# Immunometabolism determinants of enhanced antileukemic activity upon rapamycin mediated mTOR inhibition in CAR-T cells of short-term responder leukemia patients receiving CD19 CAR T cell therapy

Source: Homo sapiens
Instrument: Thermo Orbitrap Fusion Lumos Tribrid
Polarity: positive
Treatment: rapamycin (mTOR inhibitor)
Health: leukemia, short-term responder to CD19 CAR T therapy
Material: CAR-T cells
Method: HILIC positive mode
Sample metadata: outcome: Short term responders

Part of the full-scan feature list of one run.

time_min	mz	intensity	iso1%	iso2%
0.07	88.0757	2.3e5	-	-
0.07	158.1539	2.1e5	-	-
0.07	329.1575	1.7e5	-	-
0.07	115.0753	1.7e5	-	-
0.07	337.1048	1.6e5	-	-
0.07	354.3366	1.2e5	-	-
0.07	237.1121	1.2e5	-	-
0.07	105.0699	1.2e5	-	-
0.07	74.0600	1.2e5	-	-
0.08	83.0603	1.1e6	-	-
0.08	139.1230	5.4e5	-	-
0.08	92.0369	4.4e5	-	-
0.08	114.0913	3.1e5	-	-
0.08	708.5112	1.9e5	59	-
0.08	153.0634	1.7e5	-	-
0.08	209.1536	1.6e5	-	-
0.08	209.1172	1.4e5	-	-
0.08	155.9743	1.2e5	-	-
0.09	207.1240	4.4e5	-	-
0.09	300.9886	4.2e5	20	-
0.09	311.9683	4.1e5	-	-
0.09	158.0125	4.1e5	-	-
0.09	240.9673	1.7e5	-	-
0.09	355.9524	1.7e5	-	-
0.09	342.9989	1.6e5	-	-
0.09	200.0046	1.5e5	-	-
0.09	426.9531	1.5e5	-	-
0.10	81.0447	5.7e5	-	-
0.10	226.1803	3.6e5	-	-
0.10	148.0604	2.7e5	-	-
0.10	199.0390	1.6e5	-	-
0.10	258.9779	1.4e5	-	-
0.10	113.0597	1.3e5	-	-
0.10	130.0499	1.3e5	-	-
0.10	196.0039	1.2e5	-	-
0.10	333.9727	1.2e5	-	-
0.11	200.9967	9.4e5	11	-
0.11	281.9939	7.6e5	15	-
0.11	98.9842	3.8e5	-	-
0.11	139.9879	3.6e5	-	-
0.11	168.9825	2.8e5	-	-
0.11	154.9774	1.7e5	-	-
0.11	348.0703	1.5e5	-	-
0.11	334.1862	1.2e5	-	-
0.11	141.9834	1.2e5	-	-
0.12	154.0050	1.2e5	-	-
0.13	200.0231	2.5e5	-	-
0.13	183.0616	2.5e5	-	-
0.13	175.1190	1.2e5	-	-
0.14	181.0285	1.4e6	7	-
0.14	165.0509	4.1e5	-	-
0.14	396.9789	2.5e5	-	-
0.14	184.0734	1.3e5	-	-
0.15	165.9829	2.8e5	-	-
0.15	202.9942	1.5e5	-	-
0.16	81.0447	6.0e5	-	-
0.17	121.9661	7.5e5	-	-
0.17	123.0553	1.4e5	-	-
0.20	373.9630	1.4e5	-	-
0.21	117.1022	1.3e5	-	-
0.22	96.0444	1.4e5	-	-
0.25	81.0447	6.7e5	-	-
0.27	100.0757	6.8e5	-	-
0.27	102.1303	1.4e5	-	-
0.27	388.2541	1.3e5	-	-
0.28	103.1311	8.2e5	-	-
0.28	139.0502	1.2e5	-	-
0.29	105.9536	5.8e5	-	-
0.29	185.9588	3.9e5	-	-
0.30	187.9569	1.9e5	-	-
0.30	368.4249	1.6e5	-	-
0.32	100.0757	6.7e5	-	-
0.32	254.0243	1.4e5	-	-
0.35	130.1590	1.2e6	-	-
0.35	137.0710	1.5e5	-	-
0.35	179.1067	1.4e5	-	-
0.36	102.1311	1.4e5	-	-
0.38	131.1624	1.5e5	-	-
0.38	84.0637	1.3e5	-	-
0.39	144.9883	2.5e5	-	-
0.40	468.3890	1.5e5	-	-
0.41	218.1540	1.4e5	-	-
0.41	200.1281	1.2e5	-	-
0.42	99.0553	9.4e5	-	-
0.42	97.0760	5.4e5	-	-
0.42	125.0709	3.8e5	-	-
0.42	101.0710	3.5e5	-	-
0.42	336.2018	1.7e5	-	-
0.43	154.1227	1.2e5	-	-
0.44	136.0618	1.2e6	-	-
0.44	454.4254	2.2e5	-	-
0.44	397.9629	2.0e5	-	-
0.45	79.0416	1.2e5	-	-
0.45	610.1838	1.2e5	-	-
0.46	360.3624	1.4e5	-	-
0.46	196.1260	1.4e5	-	-
0.47	210.0091	4.4e5	-	-
0.47	531.4074	1.5e5	-	-
0.49	283.1752	1.5e5	-	-
0.49	156.1383	1.4e5	-	-
